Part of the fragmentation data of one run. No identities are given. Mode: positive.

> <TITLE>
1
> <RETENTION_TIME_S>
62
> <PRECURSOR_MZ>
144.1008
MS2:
103.956 <796>
115.059 <999>
116.050 <812>
117.056 <515>
132.051 <562>
142.068 <921>
//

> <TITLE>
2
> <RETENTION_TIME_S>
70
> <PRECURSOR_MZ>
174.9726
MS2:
88.952 <533>
99.066 <466>
106.991 <710>
112.109 <377>
116.932 <500>
120.950 <466>
120.966 <189>
122.935 <411>
125.000 <511>
133.926 <333>
138.957 <943>
139.059 <144>
139.076 <122>
139.953 <355>
140.965 <400>
156.962 <422>
158.950 <366>
158.974 <577>
166.953 <411>
168.967 <611>
174.973 <999>
//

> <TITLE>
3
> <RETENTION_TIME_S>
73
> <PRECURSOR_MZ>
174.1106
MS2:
70.098 <227>
80.045 <34>
97.993 <310>
116.931 <551>
120.939 <289>
120.953 <310>
127.002 <282>
131.929 <282>
133.983 <379>
138.948 <599>
140.943 <296>
140.951 <200>
142.988 <365>
156.966 <999>
157.963 <379>
172.107 <338>
174.109 <296>
//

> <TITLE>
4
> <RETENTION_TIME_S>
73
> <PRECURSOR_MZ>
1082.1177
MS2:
116.046 <79>
117.073 <148>
143.068 <123>
144.080 <999>
159.056 <126>
160.034 <162>
161.104 <220>
162.105 <159>
166.085 <166>
190.037 <151>
913.721 <97>
922.030 <108>
935.744 <180>
944.018 <72>
976.482 <76>
//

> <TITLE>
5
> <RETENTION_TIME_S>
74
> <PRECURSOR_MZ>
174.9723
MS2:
100.990 <279>
106.991 <352>
110.006 <279>
116.977 <688>
117.053 <237>
120.950 <549>
130.125 <418>
135.946 <303>
138.949 <999>
138.968 <295>
140.049 <41>
140.958 <328>
154.988 <385>
156.962 <934>
157.074 <74>
158.121 <344>
165.974 <369>
173.032 <295>
//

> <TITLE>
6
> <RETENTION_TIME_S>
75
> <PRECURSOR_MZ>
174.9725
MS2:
89.887 <48>
92.901 <451>
94.901 <288>
114.088 <403>
116.931 <471>
120.950 <355>
129.029 <432>
138.948 <941>
138.966 <500>
140.960 <375>
156.961 <989>
157.069 <183>
157.139 <173>
157.966 <346>
158.968 <720>
166.963 <471>
174.972 <999>
//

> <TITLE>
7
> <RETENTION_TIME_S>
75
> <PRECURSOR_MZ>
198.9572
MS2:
106.991 <999>
109.026 <311>
110.009 <418>
111.081 <385>
116.973 <982>
121.027 <295>
121.095 <344>
125.014 <434>
129.020 <401>
130.021 <442>
138.945 <377>
138.971 <336>
140.955 <336>
141.085 <401>
141.949 <303>
143.922 <336>
152.951 <319>
154.954 <426>
156.956 <418>
158.998 <328>
170.957 <393>
174.974 <934>
176.982 <319>
180.943 <328>
182.973 <344>
183.992 <352>
185.068 <303>
190.971 <369>
//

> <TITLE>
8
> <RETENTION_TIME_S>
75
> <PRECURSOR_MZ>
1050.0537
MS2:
121.117 <170>
129.050 <999>
129.087 <153>
130.055 <140>
684.733 <92>
734.789 <65>
744.630 <20>
761.633 <109>
789.729 <119>
826.548 <44>
833.883 <153>
889.506 <106>
921.849 <92>
943.999 <136>
944.979 <31>
950.831 <75>
967.126 <34>
1006.973 <92>
1013.698 <126>
1048.012 <85>
//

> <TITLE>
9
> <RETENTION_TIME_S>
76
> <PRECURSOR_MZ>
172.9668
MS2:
90.903 <256>
91.902 <602>
103.968 <538>
116.930 <999>
116.976 <461>
120.946 <435>
126.077 <577>
128.106 <563>
134.938 <448>
135.103 <192>
138.948 <628>
139.953 <730>
156.937 <512>
156.960 <615>
157.169 <307>
168.071 <461>
170.102 <487>
//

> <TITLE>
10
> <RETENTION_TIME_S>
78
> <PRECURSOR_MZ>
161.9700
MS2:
63.920 <74>
100.080 <188>
101.969 <177>
102.051 <223>
103.950 <240>
106.069 <234>
106.991 <325>
113.962 <183>
114.955 <154>
115.054 <325>
115.928 <251>
116.044 <257>
116.059 <211>
116.972 <217>
117.059 <223>
124.076 <97>
126.962 <200>
127.051 <86>
129.957 <223>
143.057 <166>
144.082 <748>
145.082 <126>
145.951 <314>
146.084 <205>
158.096 <303>
160.097 <999>
//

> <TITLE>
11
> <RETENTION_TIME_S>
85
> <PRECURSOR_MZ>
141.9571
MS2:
48.947 <999>
106.914 <116>
128.047 <372>
140.078 <674>
//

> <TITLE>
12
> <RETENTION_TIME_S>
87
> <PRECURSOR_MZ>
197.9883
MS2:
89.014 <518>
105.071 <223>
105.944 <473>
116.930 <357>
122.950 <446>
134.944 <384>
136.925 <357>
138.947 <722>
139.057 <294>
139.946 <250>
156.070 <518>
156.965 <401>
157.963 <348>
158.965 <428>
160.974 <508>
168.050 <277>
174.972 <999>
176.975 <446>
177.984 <250>
192.978 <312>
//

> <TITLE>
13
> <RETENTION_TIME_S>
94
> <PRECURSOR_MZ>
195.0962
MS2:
104.062 <444>
116.931 <366>
118.919 <355>
122.953 <500>
128.911 <511>
136.932 <377>
138.948 <999>
152.951 <433>
156.971 <588>
167.916 <633>
174.981 <444>
187.925 <255>
//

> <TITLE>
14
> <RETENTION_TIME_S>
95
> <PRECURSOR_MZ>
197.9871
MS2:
101.937 <315>
106.991 <279>
110.010 <351>
111.031 <333>
116.973 <441>
128.945 <351>
133.034 <333>
136.930 <315>
138.952 <765>
139.946 <342>
140.958 <342>
154.964 <279>
156.058 <405>
156.962 <999>
157.957 <423>
158.064 <369>
162.932 <315>
164.971 <252>
168.921 <351>
169.960 <261>
170.918 <414>
174.972 <846>
176.971 <675>
178.918 <369>
185.808 <216>
185.979 <279>
189.960 <414>
192.981 <360>
//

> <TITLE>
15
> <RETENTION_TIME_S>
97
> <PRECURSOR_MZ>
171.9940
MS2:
100.952 <348>
109.982 <289>
116.932 <377>
119.893 <281>
124.969 <252>
128.106 <459>
134.942 <999>
138.944 <333>
152.958 <281>
156.962 <215>
//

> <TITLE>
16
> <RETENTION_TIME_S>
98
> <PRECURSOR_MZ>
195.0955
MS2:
101.989 <237>
103.055 <556>
116.931 <433>
118.895 <391>
120.931 <371>
138.952 <350>
138.970 <494>
150.944 <330>
152.948 <515>
154.023 <360>
154.986 <659>
156.972 <999>
174.967 <773>
174.988 <412>
176.027 <546>
178.922 <309>
186.925 <319>
192.956 <536>
//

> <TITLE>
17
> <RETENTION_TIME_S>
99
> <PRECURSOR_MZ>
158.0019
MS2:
88.950 <330>
97.957 <999>
99.987 <391>
103.055 <148>
106.965 <356>
106.989 <391>
114.056 <434>
115.051 <374>
116.973 <330>
117.066 <313>
124.974 <391>
133.978 <851>
134.941 <243>
136.178 <174>
142.987 <348>
143.073 <452>
144.083 <443>
//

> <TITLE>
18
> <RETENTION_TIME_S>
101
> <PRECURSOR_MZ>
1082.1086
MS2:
117.064 <89>
124.036 <55>
132.144 <52>
138.944 <99>
143.076 <141>
144.080 <962>
144.111 <112>
145.077 <34>
145.109 <84>
157.086 <118>
160.032 <99>
161.106 <999>
161.164 <34>
161.892 <110>
162.111 <178>
164.917 <120>
322.113 <26>
595.825 <42>
739.236 <89>
806.043 <92>
889.814 <71>
915.646 <81>
922.700 <115>
925.023 <65>
943.999 <78>
944.054 <42>
944.966 <47>
//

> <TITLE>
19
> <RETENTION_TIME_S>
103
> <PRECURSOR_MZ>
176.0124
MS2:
108.960 <370>
115.956 <472>
116.933 <601>
116.974 <305>
118.076 <222>
118.091 <194>
120.956 <342>
122.942 <268>
130.121 <481>
134.943 <259>
138.031 <518>
138.950 <574>
139.934 <278>
140.953 <574>
154.981 <333>
156.958 <999>
157.971 <416>
158.967 <694>
162.935 <379>
//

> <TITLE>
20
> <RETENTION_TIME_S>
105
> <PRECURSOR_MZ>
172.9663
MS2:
73.090 <321>
90.907 <265>
106.995 <259>
113.059 <300>
116.929 <321>
120.953 <251>
132.903 <314>
138.951 <587>
148.958 <405>
154.951 <335>
156.937 <280>
156.960 <999>
160.099 <321>
//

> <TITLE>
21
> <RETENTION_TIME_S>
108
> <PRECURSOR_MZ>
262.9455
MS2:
108.062 <404>
164.989 <414>
166.072 <372>
166.997 <446>
174.965 <393>
175.149 <404>
176.961 <500>
179.005 <500>
196.910 <223>
198.932 <999>
216.934 <159>
218.961 <648>
219.922 <425>
226.928 <446>
234.863 <383>
234.951 <670>
235.950 <340>
236.982 <340>
237.883 <340>
244.934 <319>
252.956 <351>
//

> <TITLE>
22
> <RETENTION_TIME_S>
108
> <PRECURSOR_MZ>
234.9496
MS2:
87.003 <80>
116.883 <197>
116.929 <185>
120.951 <284>
122.973 <228>
125.934 <210>
129.072 <191>
133.112 <278>
133.967 <234>
136.930 <290>
140.920 <314>
156.967 <191>
168.970 <216>
173.934 <339>
175.009 <234>
178.045 <222>
178.912 <259>
180.917 <234>
183.965 <234>
185.968 <259>
198.930 <999>
201.018 <228>
208.864 <197>
214.954 <228>
215.079 <247>
216.946 <228>
//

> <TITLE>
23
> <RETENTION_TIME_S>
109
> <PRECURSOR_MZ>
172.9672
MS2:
87.059 <140>
108.993 <285>
116.930 <257>
120.937 <251>
120.955 <184>
132.046 <257>
134.946 <195>
138.949 <257>
138.967 <179>
152.951 <419>
156.963 <999>
164.179 <33>
165.119 <206>
//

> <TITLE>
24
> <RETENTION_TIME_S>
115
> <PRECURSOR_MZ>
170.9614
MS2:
110.049 <317>
116.929 <999>
128.022 <374>
128.961 <292>
134.938 <674>
152.946 <374>
170.960 <276>
//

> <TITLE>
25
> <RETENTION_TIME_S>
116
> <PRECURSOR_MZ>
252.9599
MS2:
94.133 <105>
101.947 <272>
107.049 <224>
134.939 <259>
136.920 <272>
138.947 <391>
141.002 <405>
147.002 <224>
162.998 <245>
166.953 <224>
170.950 <342>
174.907 <251>
174.973 <356>
180.922 <321>
183.911 <280>
189.135 <293>
195.976 <377>
198.930 <999>
199.921 <189>
203.937 <245>
211.113 <419>
214.954 <147>
216.933 <321>
217.926 <286>
219.937 <230>
234.950 <293>
235.950 <203>
252.961 <293>
//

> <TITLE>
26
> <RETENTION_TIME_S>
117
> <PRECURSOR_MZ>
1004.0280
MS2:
144.082 <410>
244.818 <53>
247.091 <200>
336.188 <337>
341.132 <63>
652.183 <326>
777.866 <579>
811.211 <116>
837.110 <284>
943.998 <999>
944.049 <358>
944.112 <379>
945.001 <315>
945.076 <189>
945.994 <242>
946.196 <189>
951.548 <126>
951.732 <53>
//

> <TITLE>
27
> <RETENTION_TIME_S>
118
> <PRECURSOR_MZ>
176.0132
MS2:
51.995 <250>
88.954 <441>
92.903 <117>
110.945 <450>
116.933 <375>
116.950 <375>
118.936 <400>
120.947 <450>
121.940 <225>
122.953 <383>
124.978 <383>
129.103 <275>
134.943 <441>
136.969 <408>
138.948 <999>
139.957 <291>
140.955 <316>
145.103 <42>
156.965 <749>
157.962 <391>
158.953 <316>
162.914 <391>
//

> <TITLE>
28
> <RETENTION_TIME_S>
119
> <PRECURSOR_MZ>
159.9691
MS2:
97.989 <267>
101.955 <242>
106.987 <261>
110.968 <134>
112.956 <261>
115.059 <210>
117.071 <210>
118.070 <350>
119.963 <305>
125.970 <293>
128.058 <312>
130.064 <204>
139.981 <420>
144.079 <999>
144.977 <210>
152.953 <216>
158.116 <522>
//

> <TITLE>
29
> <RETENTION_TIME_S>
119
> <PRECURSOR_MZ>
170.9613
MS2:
107.953 <387>
116.926 <311>
119.917 <408>
134.943 <999>
149.938 <440>
152.953 <387>
154.981 <462>
//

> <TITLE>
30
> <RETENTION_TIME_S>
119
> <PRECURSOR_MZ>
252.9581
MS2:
98.058 <409>
140.976 <463>
142.042 <390>
149.009 <436>
152.948 <418>
173.924 <427>
174.928 <445>
182.981 <336>
184.119 <45>
184.973 <390>
185.922 <309>
196.916 <272>
196.938 <318>
198.927 <690>
200.924 <454>
208.045 <381>
208.982 <91>
212.919 <118>
216.939 <345>
217.934 <427>
218.937 <427>
234.951 <999>
235.877 <218>
235.941 <708>
//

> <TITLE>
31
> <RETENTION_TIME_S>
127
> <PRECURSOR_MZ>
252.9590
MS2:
109.029 <94>
129.121 <140>
129.964 <250>
131.089 <320>
135.054 <258>
147.055 <86>
149.091 <421>
154.088 <336>
157.109 <281>
164.956 <320>
178.912 <367>
179.021 <180>
194.955 <211>
196.919 <281>
197.920 <367>
198.915 <999>
200.926 <297>
208.916 <172>
216.940 <609>
234.951 <585>
235.940 <328>
236.897 <219>
236.939 <195>
237.948 <320>
252.962 <273>
//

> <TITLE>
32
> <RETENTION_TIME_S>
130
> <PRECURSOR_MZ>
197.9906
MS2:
74.968 <121>
95.081 <362>
100.970 <491>
113.943 <319>
116.937 <517>
117.983 <258>
119.998 <233>
120.950 <379>
122.952 <388>
126.024 <388>
131.092 <95>
131.977 <396>
134.939 <284>
138.951 <379>
139.955 <344>
140.941 <301>
140.963 <310>
148.946 <327>
149.011 <388>
154.070 <353>
154.986 <301>
156.960 <999>
158.958 <362>
160.911 <103>
174.971 <233>
176.966 <353>
176.984 <276>
179.058 <422>
//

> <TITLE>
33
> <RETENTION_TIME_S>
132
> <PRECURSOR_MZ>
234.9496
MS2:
113.963 <105>
119.021 <400>
134.942 <558>
136.929 <526>
138.961 <400>
138.984 <368>
156.063 <400>
164.897 <337>
176.929 <452>
180.930 <137>
182.976 <389>
183.952 <515>
184.092 <431>
188.922 <484>
193.953 <494>
194.910 <315>
198.929 <999>
199.930 <368>
200.135 <210>
201.916 <326>
204.916 <63>
215.947 <221>
216.913 <421>
216.948 <579>
218.932 <431>
234.953 <978>
//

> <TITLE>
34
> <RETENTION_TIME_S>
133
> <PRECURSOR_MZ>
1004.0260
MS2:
549.921 <64>
815.661 <266>
823.616 <255>
831.660 <287>
856.593 <298>
865.593 <351>
921.993 <308>
922.060 <276>
929.897 <266>
941.897 <64>
943.995 <999>
944.971 <627>
945.125 <383>
957.002 <53>
//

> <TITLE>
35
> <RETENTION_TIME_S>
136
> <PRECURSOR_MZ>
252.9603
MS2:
134.939 <195>
135.939 <447>
136.904 <227>
136.927 <366>
152.951 <390>
156.935 <406>
167.141 <260>
169.936 <390>
183.906 <260>
185.057 <252>
186.998 <292>
191.938 <503>
194.910 <357>
196.925 <357>
197.923 <252>
198.926 <333>
199.927 <309>
199.964 <382>
200.927 <455>
216.941 <325>
216.948 <349>
216.958 <503>
234.950 <999>
235.147 <130>
235.929 <357>
236.951 <317>
240.920 <235>
246.266 <268>
//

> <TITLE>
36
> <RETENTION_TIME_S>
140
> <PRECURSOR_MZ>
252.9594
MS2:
101.894 <24>
101.951 <172>
113.040 <225>
116.052 <244>
147.939 <29>
156.977 <220>
158.930 <258>
162.044 <172>
162.917 <196>
168.939 <186>
174.163 <153>
175.004 <196>
183.908 <182>
198.928 <999>
198.952 <143>
199.095 <268>
200.919 <191>
200.939 <205>
216.926 <191>
216.949 <186>
217.946 <220>
218.943 <229>
220.164 <96>
234.950 <244>
235.947 <76>
236.951 <124>
237.770 <167>
//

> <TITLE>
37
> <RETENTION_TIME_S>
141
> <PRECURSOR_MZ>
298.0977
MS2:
107.088 <401>
110.893 <38>
123.120 <439>
136.060 <999>
136.920 <318>
140.085 <303>
162.937 <295>
181.943 <235>
187.012 <333>
192.882 <197>
208.930 <272>
211.892 <182>
212.916 <272>
228.189 <356>
236.899 <250>
//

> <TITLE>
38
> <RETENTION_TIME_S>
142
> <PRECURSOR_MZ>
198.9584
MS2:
106.987 <406>
116.922 <263>
117.988 <368>
118.934 <428>
122.944 <315>
134.941 <353>
135.958 <368>
138.949 <406>
138.955 <315>
140.953 <263>
154.159 <270>
156.053 <255>
156.962 <856>
158.973 <443>
169.078 <285>
169.900 <293>
170.963 <285>
174.970 <999>
175.970 <323>
177.979 <270>
179.970 <323>
195.912 <255>
//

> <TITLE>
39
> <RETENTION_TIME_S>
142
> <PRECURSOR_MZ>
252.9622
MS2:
97.063 <200>
115.964 <266>
136.946 <281>
138.959 <229>
140.917 <348>
151.052 <326>
156.972 <296>
165.009 <289>
166.981 <222>
169.019 <370>
185.927 <289>
196.913 <333>
197.243 <252>
198.931 <599>
199.933 <281>
200.040 <104>
200.907 <237>
200.932 <303>
201.950 <363>
208.921 <326>
211.985 <296>
213.928 <266>
216.935 <296>
218.946 <215>
234.954 <999>
235.947 <496>
236.942 <237>
238.105 <118>
//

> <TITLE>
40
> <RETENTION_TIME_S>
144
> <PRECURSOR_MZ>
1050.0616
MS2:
126.026 <290>
129.049 <999>
135.054 <307>
221.081 <290>
752.674 <230>
787.539 <242>
896.722 <272>
927.441 <248>
936.592 <160>
942.943 <189>
943.985 <160>
944.092 <189>
993.648 <30>
1006.968 <177>
1010.033 <148>
1031.826 <83>
//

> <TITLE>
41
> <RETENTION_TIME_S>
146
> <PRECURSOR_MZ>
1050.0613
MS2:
52.987 <519>
129.051 <999>
188.026 <375>
461.749 <48>
504.378 <163>
746.668 <375>
907.547 <327>
943.955 <538>
945.083 <211>
1005.944 <240>
//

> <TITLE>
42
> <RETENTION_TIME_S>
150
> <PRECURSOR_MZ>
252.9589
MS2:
104.957 <345>
108.858 <336>
117.077 <416>
118.965 <371>
130.005 <362>
131.975 <513>
140.073 <407>
145.923 <530>
146.057 <407>
153.074 <354>
154.961 <292>
156.977 <380>
167.916 <345>
173.908 <327>
174.986 <274>
180.917 <345>
196.919 <398>
197.917 <416>
198.930 <398>
200.944 <416>
207.881 <239>
208.924 <256>
210.957 <327>
216.930 <734>
234.948 <999>
235.938 <371>
236.826 <274>
236.940 <424>
//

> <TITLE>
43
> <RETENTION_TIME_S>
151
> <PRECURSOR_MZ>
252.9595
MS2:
48.953 <115>
137.025 <253>
140.910 <166>
150.966 <270>
173.921 <276>
174.899 <299>
182.938 <281>
184.967 <270>
186.933 <276>
198.929 <999>
199.913 <190>
200.910 <201>
208.933 <287>
209.108 <299>
212.962 <115>
216.940 <218>
217.945 <178>
219.117 <63>
227.153 <172>
234.950 <545>
236.238 <86>
236.960 <253>
252.960 <241>
//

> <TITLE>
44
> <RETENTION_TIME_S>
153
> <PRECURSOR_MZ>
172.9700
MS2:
88.952 <325>
106.962 <391>
116.933 <450>
120.935 <358>
120.955 <316>
122.056 <308>
122.939 <466>
134.942 <999>
138.953 <400>
156.960 <708>
157.963 <308>
159.159 <166>
163.957 <341>
//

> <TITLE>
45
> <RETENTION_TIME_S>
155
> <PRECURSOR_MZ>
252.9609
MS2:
71.990 <247>
72.081 <225>
101.947 <202>
121.104 <326>
135.941 <253>
138.966 <230>
160.894 <95>
182.938 <270>
184.930 <241>
191.935 <286>
198.931 <999>
199.907 <191>
200.923 <376>
216.941 <241>
217.206 <34>
217.938 <258>
230.930 <286>
234.948 <814>
235.941 <202>
236.946 <264>
237.936 <174>
//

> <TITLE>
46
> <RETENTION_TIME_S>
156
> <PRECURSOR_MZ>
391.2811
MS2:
149.019 <999>
193.083 <379>
204.888 <267>
226.910 <405>
231.084 <362>
234.958 <388>
259.991 <129>
270.912 <388>
284.865 <267>
297.989 <233>
304.845 <465>
309.806 <284>
318.867 <413>
321.888 <293>
329.861 <456>
342.247 <77>
343.197 <379>
354.887 <405>
355.889 <353>
385.855 <181>
386.118 <95>
//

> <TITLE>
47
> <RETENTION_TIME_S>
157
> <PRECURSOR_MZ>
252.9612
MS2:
115.964 <296>
131.085 <252>
132.903 <222>
145.094 <237>
147.045 <252>
150.956 <370>
152.014 <281>
154.993 <266>
161.045 <296>
165.905 <281>
174.031 <348>
179.917 <355>
193.000 <296>
197.923 <274>
198.933 <999>
199.929 <303>
200.924 <252>
210.963 <296>
216.935 <629>
217.923 <185>
217.943 <326>
218.932 <222>
230.927 <363>
234.946 <348>
235.959 <229>
236.927 <237>
236.948 <192>
241.922 <326>
//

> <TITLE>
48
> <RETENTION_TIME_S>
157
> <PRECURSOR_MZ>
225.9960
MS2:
98.959 <159>
101.951 <510>
115.962 <106>
116.965 <308>
117.938 <383>
120.955 <999>
126.970 <478>
127.977 <414>
128.956 <181>
130.002 <478>
130.950 <489>
134.957 <680>
138.942 <425>
138.962 <957>
146.917 <510>
148.965 <128>
150.966 <351>
152.948 <542>
153.942 <181>
156.970 <914>
166.962 <414>
174.978 <553>
182.984 <468>
184.957 <457>
196.919 <340>
204.905 <446>
//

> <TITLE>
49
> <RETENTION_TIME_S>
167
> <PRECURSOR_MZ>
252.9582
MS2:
105.032 <400>
117.099 <37>
121.913 <289>
134.941 <318>
138.962 <333>
148.077 <370>
164.115 <414>
169.921 <303>
174.993 <326>
177.119 <74>
183.906 <259>
194.910 <318>
197.084 <252>
198.931 <999>
200.916 <355>
206.930 <296>
207.979 <74>
212.922 <229>
216.941 <562>
217.943 <370>
234.947 <289>
235.953 <318>
236.957 <333>
238.077 <155>
//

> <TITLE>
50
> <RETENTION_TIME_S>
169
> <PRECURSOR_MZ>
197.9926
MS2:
96.932 <219>
115.966 <219>
116.929 <251>
117.908 <272>
120.955 <192>
134.941 <214>
136.864 <166>
136.928 <294>
138.952 <427>
139.950 <246>
145.997 <278>
146.968 <224>
155.983 <139>
156.963 <999>
158.963 <134>
161.912 <337>
170.094 <262>
170.965 <171>
174.968 <353>
174.988 <128>
175.969 <315>
176.982 <171>
181.970 <160>
//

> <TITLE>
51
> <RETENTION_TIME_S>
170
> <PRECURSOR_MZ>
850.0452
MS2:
355.270 <44>
591.222 <207>
674.687 <185>
687.861 <303>
697.683 <296>
704.227 <126>
717.690 <237>
720.749 <303>
748.676 <81>
755.083 <222>
807.995 <999>
809.013 <222>
810.043 <133>
//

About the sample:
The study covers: Acropora, Porites
Instrument: maXis
Sample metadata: material: coral or algae tissue disc; method: maXis qTOF positive mode; transect sample: E; extract: 70% methanol; setting: Millennium island
Study: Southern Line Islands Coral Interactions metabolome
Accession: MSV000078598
